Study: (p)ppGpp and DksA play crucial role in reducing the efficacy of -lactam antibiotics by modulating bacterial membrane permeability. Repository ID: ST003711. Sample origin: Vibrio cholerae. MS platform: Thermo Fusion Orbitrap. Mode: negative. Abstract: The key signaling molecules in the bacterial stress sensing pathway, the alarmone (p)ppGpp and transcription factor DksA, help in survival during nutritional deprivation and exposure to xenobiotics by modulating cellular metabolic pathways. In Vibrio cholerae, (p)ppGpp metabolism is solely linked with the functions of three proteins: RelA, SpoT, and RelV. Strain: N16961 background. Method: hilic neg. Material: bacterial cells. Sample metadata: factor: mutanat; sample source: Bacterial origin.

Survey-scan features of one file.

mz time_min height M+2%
169.0869 4.54 4.8e3 -
248.0332 4.57 1.2e4 -
141.0920 4.57 8.5e3 -
188.9717 4.57 6.0e3 -
512.6588 4.60 1.6e4 -
676.4981 4.60 1.1e4 -
658.5276 4.60 1.0e4 -
734.4572 4.60 7.6e3 -
808.3902 4.60 6.5e3 -
314.8669 4.60 5.8e3 -
214.9310 4.60 5.5e3 -
298.1565 4.60 5.3e3 -
732.4603 4.60 4.5e3 -
192.9488 4.63 3.8e4 -
304.8377 4.63 3.8e4 -
238.9367 4.63 3.5e4 -
346.9345 4.63 3.5e4 -
340.8143 4.63 3.2e4 -
376.7731 4.63 3.2e4 -
378.7704 4.63 3.1e4 -
201.9969 4.63 3.0e4 -
338.8172 4.63 2.7e4 -
510.6613 4.63 2.4e4 -
286.8665 4.63 2.3e4 -
458.8231 4.63 2.2e4 -
460.8205 4.63 2.2e4 -
450.7057 4.63 2.1e4 -
436.7290 4.63 2.0e4 -
384.8905 4.63 1.9e4 -
288.8638 4.63 1.7e4 -
342.8117 4.63 1.5e4 -
534.7532 4.63 1.5e4 -
434.7315 4.63 1.5e4 -
414.7471 4.63 1.5e4 -
524.6384 4.63 1.4e4 -
532.7558 4.63 1.3e4 -
442.8491 4.63 1.2e4 -
214.9964 4.63 1.1e4 -
496.7792 4.63 1.1e4 -
498.7764 4.63 1.1e4 -
660.5241 4.63 9.6e3 -
422.8463 4.63 9.6e3 -
222.9627 4.63 9.2e3 -
662.5215 4.63 9.0e3 -
456.6978 4.63 8.9e3 -
364.7937 4.63 8.8e3 -
610.6832 4.63 8.5e3 -
674.5011 4.63 8.4e3 -
604.5628 4.63 8.0e3 -
412.7499 4.63 8.0e3 -
324.8405 4.63 7.6e3 -
408.9466 4.63 6.9e3 -
333.0233 4.63 6.7e3 -
416.7445 4.63 6.7e3 -
248.9106 4.63 6.4e3 -
664.5190 4.63 5.3e3 -
240.9348 4.63 5.2e3 -
598.5713 4.63 4.7e3 -
296.8954 4.63 4.7e3 -
452.7030 4.66 3.5e4 -
217.9709 4.66 3.3e4 -
230.9050 4.66 2.6e4 -
526.6355 4.66 2.5e4 -
310.9579 4.66 2.3e4 -
528.6327 4.66 2.1e4 -
264.8846 4.66 2.0e4 -
454.7003 4.66 2.0e4 -
380.7677 4.66 1.9e4 -
147.0450 4.66 1.9e4 -
362.7964 4.66 1.7e4 -
176.9749 4.66 1.7e4 -
348.9138 4.66 1.7e4 -
216.9446 4.66 1.5e4 -
212.9339 4.66 1.5e4 -
252.9524 4.66 1.5e4 -
360.7992 4.66 1.5e4 -
266.8818 4.66 1.4e4 -
386.8880 4.66 1.4e4 -
154.9751 4.66 1.4e4 -
420.8672 4.66 1.3e4 -
348.9319 4.66 1.3e4 -
600.5683 4.66 1.3e4 -
422.8644 4.66 1.3e4 -
312.8694 4.66 1.2e4 -
306.8353 4.66 1.2e4 -
584.5941 4.66 1.2e4 -
438.7261 4.66 1.1e4 -
462.8180 4.66 1.0e4 -
200.9807 4.66 1.0e4 -
444.8463 4.66 8.4e3 -
368.9166 4.66 8.3e3 -
332.9398 4.66 8.2e3 -
514.6560 4.66 7.6e3 -
682.6184 4.66 6.8e3 -
326.8850 4.66 6.6e3 -
594.7092 4.66 6.3e3 -
488.6798 4.66 6.1e3 -
261.0020 4.66 5.7e3 -
398.7731 4.66 5.5e3 -
568.6202 4.66 5.0e3 -
